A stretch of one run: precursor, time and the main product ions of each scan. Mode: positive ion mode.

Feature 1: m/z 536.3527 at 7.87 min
Main peaks:
364.3463 / 395.3393 / 396.3407
Other peaks:
95.0818 / 97.0966 / 109.0952 / 133.0611 / 142.0287 / 155.0065 / 163.0142 / 173.0173 / 184.0648 / 185.0048 / 216.0562 / 264.2572 / 267.9684 / 280.1062 / 321.3038 / 322.3019 / 331.3241 / 377.3209 / 395.3864 / 446.2042 / 478.3093 / 479.3226 / 497.3494 / 506.3403 / 533.4006

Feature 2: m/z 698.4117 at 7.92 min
Main peaks:
184.0669
Other peaks:
185.0699 / 339.2783 / 515.3524 / 519.3433 / 639.3391 / 698.4046

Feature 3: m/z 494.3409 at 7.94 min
Main peaks:
322.3343 / 323.3372 / 340.3457
Other peaks:
155.0040 / 184.0668 / 341.3468 / 420.3104 / 476.3315 / 494.3391

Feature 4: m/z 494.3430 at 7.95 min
Main peaks:
322.3353 / 323.3382 / 340.3463
Other peaks:
155.0056 / 184.0665 / 341.3478 / 420.3107 / 476.3313 / 494.3440

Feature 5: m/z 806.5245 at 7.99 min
Main peaks:
184.0672 / 806.5237
Other peaks:
146.9763 / 185.0697 / 603.5125 / 625.4936 / 749.4825

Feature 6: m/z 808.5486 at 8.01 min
Main peaks:
146.9752 / 184.0666
Other peaks:
185.0688 / 603.5115 / 625.4918 / 749.4797 / 750.4817 / 806.5205 / 808.5490

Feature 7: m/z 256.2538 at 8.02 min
Main peaks:
158.9756 / 256.2543
Other peaks:
99.1245 / 102.0849 / 107.9594 / 113.0597 / 115.9545 / 117.0143 / 117.1003 / 117.9645 / 122.9624 / 126.9643 / 130.1168 / 145.9509 / 149.1240 / 157.9703 / 159.0408 / 159.9621 / 163.9868 / 165.0781 / 167.0684 / 176.9688 / 180.0601 / 186.1792 / 195.0759 / 200.1955 / 201.1553 / 213.1039

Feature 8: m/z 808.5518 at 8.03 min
Main peaks:
184.0672
Other peaks:
146.9760 / 185.0707 / 603.5135 / 625.4939 / 749.4825 / 806.5245 / 808.5505

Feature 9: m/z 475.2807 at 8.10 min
Main peaks:
251.0378 / 307.0993 / 363.1596
Other peaks:
184.0671 / 252.0420 / 308.1013 / 364.1620 / 419.2242

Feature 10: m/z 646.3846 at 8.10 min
Main peaks:
123.0783 / 165.0854 / 183.0946 / 184.0658 / 239.1208 / 341.2929 / 342.2945 / 395.3023 / 505.3718 / 506.3755
Other peaks:
95.0823 / 105.0654 / 119.0824 / 121.0601 / 137.0917 / 163.0718 / 197.1116 / 267.2626 / 310.2981 / 383.2914 / 396.3075 / 397.3116 / 421.2593 / 463.3238 / 464.3211 / 469.7513 / 489.3675 / 646.3818

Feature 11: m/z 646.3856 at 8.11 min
Main peaks:
165.0853 / 183.0962 / 184.0684 / 341.2949 / 395.3012 / 505.3717 / 506.3740
Other peaks:
95.0811 / 119.0859 / 123.0768 / 124.0818 / 129.0527 / 137.0941 / 151.1444 / 155.0055 / 166.0877 / 208.1271 / 239.1208 / 240.1206 / 267.2603 / 310.2999 / 319.0231 / 342.2928 / 348.8701 / 383.2964 / 396.3023 / 463.3265 / 507.3786

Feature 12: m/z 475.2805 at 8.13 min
Main peaks:
251.0387 / 307.0996 / 308.1018 / 363.1591
Other peaks:
175.0122 / 252.0426 / 364.1634 / 365.1620 / 419.2238

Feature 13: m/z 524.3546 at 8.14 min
Main peaks:
104.1015 / 155.0080 / 184.0671 / 341.2957 / 349.3550 / 383.3400 / 384.3438 / 506.3481 / 524.3536
Other peaks:
95.0812 / 105.1064 / 142.0213 / 156.0059 / 173.0191 / 217.0577 / 313.1964 / 340.4106 / 342.2955 / 348.3541 / 350.3573 / 352.3488 / 353.3512 / 354.2874 / 446.3482 / 463.3080 / 504.3488 / 507.3448 / 522.3725

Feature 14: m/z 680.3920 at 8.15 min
Main peaks:
184.0677 / 495.3894
Other peaks:
109.0984 / 124.9936 / 155.1024 / 185.0712 / 229.1371 / 242.1338 / 341.2930 / 496.3904 / 497.3916 / 678.4549

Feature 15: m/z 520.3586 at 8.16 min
Main peaks:
184.0670 / 348.3523 / 349.3534 / 366.3616 / 383.3433 / 502.3541 / 520.3605
Other peaks:
98.9814 / 104.1032 / 107.0863 / 124.9926 / 135.8758 / 137.0880 / 137.1252 / 142.0205 / 155.0076 / 164.0033 / 208.0973 / 229.1794 / 233.7852 / 300.8226 / 308.1006 / 314.2172 / 341.0411 / 363.1623 / 367.3593 / 446.3269 / 504.3561

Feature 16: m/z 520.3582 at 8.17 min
Main peaks:
184.0664 / 348.3510 / 349.3497 / 366.3602 / 367.3609 / 383.3370
Other peaks:
98.9806 / 104.1030 / 107.0778 / 123.1151 / 140.9971 / 144.9950 / 155.0042 / 173.0151 / 206.0231 / 216.0539 / 238.0835 / 313.2591 / 336.2704 / 341.2971 / 351.3623 / 385.7931 / 433.2502 / 447.2800 / 502.3488 / 504.3269 / 506.3337 / 520.3644

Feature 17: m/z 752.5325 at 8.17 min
Main peaks:
184.0675 / 203.1704 / 307.2887 / 361.2613 / 362.2671 / 392.2770 / 611.5194
Other peaks:
95.0811 / 119.0795 / 121.0971 / 143.0811 / 146.9766 / 147.1108 / 154.9996 / 164.0004 / 185.0695 / 269.2135 / 279.2568 / 294.3069 / 330.2703 / 389.2921 / 393.2851 / 419.2468 / 504.3406 / 566.3740 / 577.4998 / 613.5352 / 750.4864

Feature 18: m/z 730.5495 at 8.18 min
Main peaks:
184.0674 / 339.2783
Other peaks:
124.9946 / 135.1129 / 185.0686 / 307.2895 / 340.2829 / 341.2954 / 392.2793

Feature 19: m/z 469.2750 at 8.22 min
Main peaks:
343.2113 / 469.2745
Other peaks:
124.9978 / 171.0042 / 181.9963 / 183.1352 / 184.0676 / 185.9568 / 193.0158 / 224.9513 / 227.8644 / 294.3068 / 307.7966 / 340.7080 / 343.2815 / 344.2144 / 345.2136 / 361.2172 / 397.7627 / 437.2868 / 466.3086 / 467.3111

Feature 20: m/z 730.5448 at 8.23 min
Main peaks:
184.0664 / 339.2763
Other peaks:
135.1111 / 265.2418 / 294.3028 / 340.2785 / 392.2775

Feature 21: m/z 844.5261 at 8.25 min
Main peaks:
184.0657 / 661.4711 / 785.4601 / 844.5294
Other peaks:
185.0694 / 341.2911 / 662.4739 / 663.4818 / 786.4626

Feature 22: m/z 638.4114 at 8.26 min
Main peaks:
184.0655 / 341.2906 / 342.2945 / 495.3821
Other peaks:
109.0969 / 110.0910 / 111.1126 / 117.0934 / 118.0827 / 123.1127 / 155.1154 / 163.9174 / 185.0649 / 198.0437 / 216.0538 / 252.2563 / 264.1079 / 265.2592 / 267.2553 / 268.9625 / 284.1735 / 310.2983 / 311.3027 / 343.2919 / 422.2616 / 459.6945 / 482.3114 / 496.3868

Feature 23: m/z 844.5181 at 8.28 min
Main peaks:
184.0635 / 661.4634 / 662.4669 / 785.4507 / 786.4528 / 844.5156
Other peaks:
185.0663

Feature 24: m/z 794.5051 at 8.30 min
Main peaks:
184.0624 / 277.1978 / 341.2849 / 351.2317 / 535.4024 / 536.4061 / 605.5104 / 606.5148 / 617.4762 / 618.4782 / 635.4847
Other peaks:
107.0795 / 146.9716 / 149.1261 / 151.1019 / 185.0648 / 186.0664 / 267.2497 / 269.1584 / 320.2415 / 537.4116 / 599.4750 / 607.5162 / 636.4914 / 658.3997 / 659.4019 / 676.4111 / 759.4867

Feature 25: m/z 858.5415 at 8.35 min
Main peaks:
184.0648 / 675.4854 / 676.4863 / 799.4716 / 800.4754 / 858.5402
Other peaks:
185.0680 / 677.4890 / 801.4707

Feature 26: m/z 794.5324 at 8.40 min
Main peaks:
184.0683 / 277.2100 / 341.2990 / 495.3905 / 496.3919 / 605.5305 / 606.5377 / 617.4941 / 635.5062
Other peaks:
109.0968 / 137.0949 / 155.1009 / 179.1402 / 185.0708 / 267.2591 / 295.2151 / 342.2999 / 351.2421 / 497.3935 / 535.4171 / 607.5405 / 618.3969 / 618.4963 / 636.4051 / 636.5083 / 637.5145 / 651.4745 / 758.5196

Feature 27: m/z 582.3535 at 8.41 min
Main peaks:
155.0042 / 173.0159 / 397.3528 / 398.3558 / 410.3467
Other peaks:
98.9801 / 106.0463 / 142.1156 / 184.0717 / 186.0094 / 260.0421 / 399.3619 / 411.3485 / 477.3190

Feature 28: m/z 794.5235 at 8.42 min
Main peaks:
184.0667 / 495.3854 / 496.3882 / 605.5256 / 606.5311 / 617.4891 / 635.5024
Other peaks:
107.0831 / 111.1097 / 112.1190 / 121.0980 / 123.1149 / 137.0907 / 146.9766 / 155.0996 / 185.0698 / 198.1377 / 229.1371 / 267.2567 / 277.2061 / 341.2909 / 519.4282 / 599.4788 / 607.5347 / 608.5385 / 618.4921 / 636.3970 / 636.4988

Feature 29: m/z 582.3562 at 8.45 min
Main peaks:
155.0049 / 397.3531 / 398.3570
Other peaks:
98.9803 / 173.0144 / 399.3578 / 410.3477 / 477.3142

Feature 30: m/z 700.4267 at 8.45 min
Main peaks:
146.9755 / 184.0677 / 313.2623 / 339.2773 / 517.3685 / 518.3683 / 641.3557 / 642.3605 / 700.4269
Other peaks:
124.9966 / 149.1261 / 185.0700 / 279.2554 / 307.2860 / 340.2834 / 357.0985 / 364.2471 / 469.2486 / 495.3832 / 519.3701 / 561.5109 / 643.3590

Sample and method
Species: Homo sapiens
Acquired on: maXis
Sample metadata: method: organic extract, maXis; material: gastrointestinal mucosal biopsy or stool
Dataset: Human dataset
Accession: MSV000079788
